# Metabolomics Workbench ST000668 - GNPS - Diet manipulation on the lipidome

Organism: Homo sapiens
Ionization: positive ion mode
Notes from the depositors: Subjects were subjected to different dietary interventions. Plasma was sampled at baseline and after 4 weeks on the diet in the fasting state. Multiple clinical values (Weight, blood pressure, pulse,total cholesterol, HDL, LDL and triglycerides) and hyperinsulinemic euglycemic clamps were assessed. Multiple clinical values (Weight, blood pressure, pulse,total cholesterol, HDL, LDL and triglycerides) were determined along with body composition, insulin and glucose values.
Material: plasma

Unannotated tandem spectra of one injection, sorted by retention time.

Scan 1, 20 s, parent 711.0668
# Mass,I(rel)
499.027,0.09
497.031,0.09
446.027,0.16
444.031,0.22
442.034,0.06
393.027,0.04
391.030,0.09
340.028,0.36
338.031,1.00
336.034,0.52
285.030,0.13
283.033,0.10
179.029,0.09
177.033,0.14

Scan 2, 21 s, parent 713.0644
# Mass,I(rel)
713.065,0.17
552.060,0.04
501.053,0.10
499.056,0.17
497.058,0.07
448.050,0.14
446.054,0.34
444.056,0.19
393.050,0.11
391.053,0.10
342.044,0.14
340.047,0.80
338.051,1.00
336.053,0.27
287.043,0.09
285.046,0.15
283.049,0.06
179.040,0.11
177.043,0.10

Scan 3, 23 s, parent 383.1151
# Mass,I(rel)
300.946,1.00
284.972,0.56
218.943,0.80
202.969,0.51
136.940,0.91
120.966,0.11

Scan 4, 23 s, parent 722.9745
# Mass,I(rel)
558.852,0.04
382.948,0.36
300.944,1.00
292.875,0.06
284.971,0.59
218.942,0.73
202.968,0.40
136.940,0.07

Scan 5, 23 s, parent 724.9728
# Mass,I(rel)
722.855,0.14
722.826,0.07
722.663,0.06
665.172,0.05
626.898,0.05
624.879,0.05
558.862,0.06
470.781,0.04
460.882,0.09
440.906,0.07
398.925,0.05
382.947,0.35
332.896,0.06
318.919,0.05
316.922,0.14
310.846,0.04
302.946,0.05
300.946,1.00
296.870,0.11
294.873,0.09
292.875,0.18
284.971,0.58
278.898,0.06
276.902,0.09
268.828,0.06
218.942,0.61
202.969,0.26
136.939,0.06

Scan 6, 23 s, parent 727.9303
# Mass,I(rel)
727.940,0.32
722.860,0.18
642.843,0.09
629.963,0.09
564.924,0.09
563.935,0.19
562.929,0.15
554.858,0.09
547.953,0.15
542.892,0.11
538.888,0.10
528.847,0.13
465.958,0.16
464.950,0.10
382.950,0.43
332.895,0.12
317.923,0.10
316.920,0.25
300.946,1.00
296.873,0.10
294.872,0.16
292.873,0.24
284.972,0.50
276.901,0.10
234.918,0.14
218.943,0.58
202.969,0.25
136.940,0.17

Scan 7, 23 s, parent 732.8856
# Mass,I(rel)
732.890,0.10
727.937,0.35
722.869,0.11
722.668,0.16
563.937,0.15
562.925,0.14
547.958,0.22
546.956,0.13
542.703,0.09
480.923,0.09
465.957,0.13
456.883,0.09
383.955,0.10
382.949,0.37
332.893,0.20
318.919,0.10
316.917,0.30
301.948,0.15
300.945,1.00
294.871,0.24
292.876,0.34
285.974,0.10
284.972,0.42
276.900,0.10
234.915,0.13
218.942,0.46
202.968,0.14
136.940,0.15

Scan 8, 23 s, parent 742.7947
# Mass,I(rel)
727.937,0.17
660.910,0.11
644.929,0.33
644.767,0.05
578.901,0.60
563.931,0.08
562.928,1.00
547.956,0.06
546.958,0.22
546.784,0.07
496.898,0.10
480.925,0.66
465.950,0.05
464.951,0.58
448.981,0.06
414.899,0.07
398.923,0.25
382.950,0.28
332.893,0.06
316.920,0.65
300.946,1.00
294.871,0.08
292.874,0.15
284.972,0.25
234.916,0.16
218.942,0.40
202.968,0.06
136.940,0.18

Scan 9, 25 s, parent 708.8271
# Mass,I(rel)
708.825,0.47
652.836,0.50
646.927,0.37
622.888,0.13
610.849,0.83
594.877,0.42
554.858,0.42
548.950,0.16
528.840,0.16
512.871,0.86
496.898,0.49
482.924,0.16
472.854,0.35
466.950,0.13
464.950,0.15
456.879,0.23
414.897,0.45
398.920,0.16
332.894,0.64
318.916,0.12
316.920,1.00
302.943,0.14
300.944,0.29
292.874,0.72
276.901,0.11
234.916,0.76
218.942,0.42
136.940,0.26

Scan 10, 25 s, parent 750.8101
# Mass,I(rel)
750.809,0.62
708.824,0.33
652.834,0.59
646.930,0.17
610.851,0.89
594.876,0.29
578.901,0.15
570.834,0.50
562.924,0.10
554.858,0.60
528.852,0.16
512.872,0.82
496.902,0.37
488.828,0.11
480.925,0.13
472.855,0.41
464.954,0.13
456.878,0.23
414.895,0.39
398.920,0.13
332.894,0.74
316.919,1.00
308.849,0.16
300.944,0.18
292.876,0.86
234.916,0.82
218.943,0.43
136.939,0.21

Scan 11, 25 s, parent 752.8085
# Mass,I(rel)
752.807,0.34
750.808,0.47
708.818,0.24
654.838,0.19
652.835,0.36
646.927,0.23
610.851,0.60
594.874,0.30
578.898,0.15
572.832,0.23
570.832,0.35
556.859,0.13
554.857,0.48
512.873,0.47
496.902,0.30
488.829,0.14
474.849,0.16
472.853,0.44
456.878,0.16
414.899,0.27
398.921,0.13
332.893,0.47
316.920,0.71
300.945,0.22
294.874,0.24
292.875,1.00
234.916,0.38
218.941,0.25

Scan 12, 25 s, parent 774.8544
# Mass,I(rel)
774.859,1.00
752.809,0.12
750.811,0.12
708.830,0.09
676.879,0.39
654.832,0.06
652.833,0.12
610.850,0.27
594.875,0.78
578.902,0.56
572.829,0.07
570.827,0.10
554.860,0.12
512.873,0.29
496.900,0.76
480.926,0.34
474.852,0.08
472.854,0.12
414.898,0.30
398.922,0.25
332.894,0.30
316.920,0.92
300.946,0.27
294.871,0.12
292.874,0.20
234.916,0.29
218.942,0.30
136.939,0.12

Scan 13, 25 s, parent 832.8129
# Mass,I(rel)
832.814,0.26
774.856,0.79
752.809,0.09
734.848,0.11
708.829,0.08
676.879,0.27
652.833,0.12
636.858,0.07
610.847,0.19
594.878,0.70
578.901,0.50
572.833,0.07
570.831,0.10
554.856,0.15
512.874,0.20
496.900,0.65
480.926,0.37
472.858,0.12
456.878,0.07
414.895,0.29
398.922,0.30
332.893,0.27
316.920,1.00
300.945,0.35
292.876,0.15
234.917,0.34
218.942,0.36
136.940,0.10

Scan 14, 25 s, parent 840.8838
# Mass,I(rel)
840.885,1.00
832.820,0.23
774.856,0.47
750.820,0.09
742.908,0.27
676.879,0.30
660.903,0.35
652.836,0.11
644.923,0.10
610.849,0.15
594.878,0.47
578.902,0.56
562.927,0.43
554.857,0.14
512.873,0.14
496.898,0.50
480.925,0.61
472.855,0.10
464.953,0.21
414.895,0.18
398.924,0.32
382.950,0.09
332.895,0.16
316.920,0.83
300.946,0.48
292.875,0.20
234.916,0.17
218.943,0.21

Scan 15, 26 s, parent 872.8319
# Mass,I(rel)
872.836,0.61
840.882,0.93
832.815,0.14
774.856,0.62
742.905,0.30
734.843,0.08
692.858,0.18
676.879,0.39
660.905,0.35
644.926,0.11
610.849,0.17
594.876,0.59
578.902,0.74
562.929,0.45
554.859,0.09
512.874,0.21
496.899,0.74
480.926,0.60
464.951,0.25
414.897,0.26
398.922,0.29
382.949,0.15
332.893,0.21
316.919,1.00
300.947,0.47
292.876,0.08
234.916,0.22
218.943,0.23

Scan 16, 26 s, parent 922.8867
# Mass,I(rel)
922.893,0.92
914.812,0.40
872.835,0.82
840.887,0.86
816.836,0.18
774.854,0.76
758.876,0.22
742.901,0.48
692.855,0.33
676.871,0.42
660.909,0.40
594.875,0.71
578.902,0.92
562.929,0.74
554.858,0.20
546.954,0.21
512.869,0.39
496.899,0.90
480.922,0.89
464.950,0.40
414.898,0.30
398.925,0.38
332.893,0.27
316.921,1.00
300.946,0.51
292.874,0.23
234.916,0.29
218.941,0.21

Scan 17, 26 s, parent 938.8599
# Mass,I(rel)
938.867,0.97
922.882,0.94
922.722,0.14
914.804,0.21
872.831,0.53
840.888,0.81
774.857,0.52
758.878,0.46
742.908,0.53
676.877,0.38
660.901,0.52
644.930,0.20
610.844,0.15
594.879,0.61
578.905,1.00
562.928,0.73
512.874,0.22
496.898,0.82
480.925,0.86
472.854,0.15
464.949,0.27
414.894,0.24
398.922,0.42
332.893,0.21
316.919,0.81
300.947,0.58
234.916,0.17
218.942,0.17

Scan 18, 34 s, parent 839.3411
# Mass,I(rel)
839.339,0.14
473.264,0.05
453.166,1.00
425.136,0.27

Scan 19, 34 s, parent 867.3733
# Mass,I(rel)
867.368,0.36
455.058,0.07
454.881,0.08
454.722,0.12
454.556,0.19
454.411,0.07
454.380,0.07
454.245,0.06
454.058,0.12
453.166,1.00

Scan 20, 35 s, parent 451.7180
# Mass,I(rel)
417.216,0.35
409.160,0.39
404.202,0.07
387.179,1.00
267.121,0.17
120.088,0.08
119.085,0.05

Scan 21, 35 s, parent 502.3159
# Mass,I(rel)
502.314,0.77
500.378,0.09
483.353,0.08
455.168,1.00
387.180,0.05
88.113,0.83

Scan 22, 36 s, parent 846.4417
# Mass,I(rel)
846.442,0.43
432.237,0.60
415.211,1.00
281.139,0.13
135.081,0.05
119.086,0.14

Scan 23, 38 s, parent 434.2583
# Mass,I(rel)
417.218,1.00
415.211,0.41
283.144,0.06
282.142,0.04
137.085,0.04
136.084,0.11
135.080,0.17
121.092,0.07
120.089,0.30
119.086,0.45

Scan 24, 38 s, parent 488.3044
# Mass,I(rel)
488.299,0.08
462.273,0.21
434.244,0.14
417.215,1.00
416.223,0.06
415.211,0.22
283.145,0.05
74.097,0.06

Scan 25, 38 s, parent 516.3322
# Mass,I(rel)
516.333,0.22
488.302,0.10
462.275,0.28
434.243,0.11
417.217,1.00
416.211,0.06
415.215,0.19
281.135,0.04
102.128,0.41

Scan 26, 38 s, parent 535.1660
# Mass,I(rel)
535.166,0.10
516.330,0.30
488.300,0.10
462.274,0.18
453.165,1.00
434.241,0.14
417.217,0.87
415.211,0.21
282.142,0.04

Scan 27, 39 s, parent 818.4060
# Mass,I(rel)
818.416,0.19
616.460,0.64
599.434,0.14
535.166,0.07
516.329,0.18
462.275,0.09
453.167,0.64
434.245,0.06
432.237,0.51
417.217,0.42
415.210,1.00
404.208,0.12
387.183,0.19
281.138,0.07
175.132,0.04
135.080,0.05
119.085,0.16

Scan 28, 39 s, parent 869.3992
# Mass,I(rel)
455.168,1.00
454.171,0.83
453.167,0.60

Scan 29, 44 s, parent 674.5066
# Mass,I(rel)
674.502,0.88
657.475,0.14
460.267,1.00
415.210,0.77
281.136,0.08
175.132,0.07
135.080,0.08
119.085,0.08

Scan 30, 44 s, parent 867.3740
# Mass,I(rel)
867.369,0.40
454.557,0.13
454.245,0.05
453.166,1.00
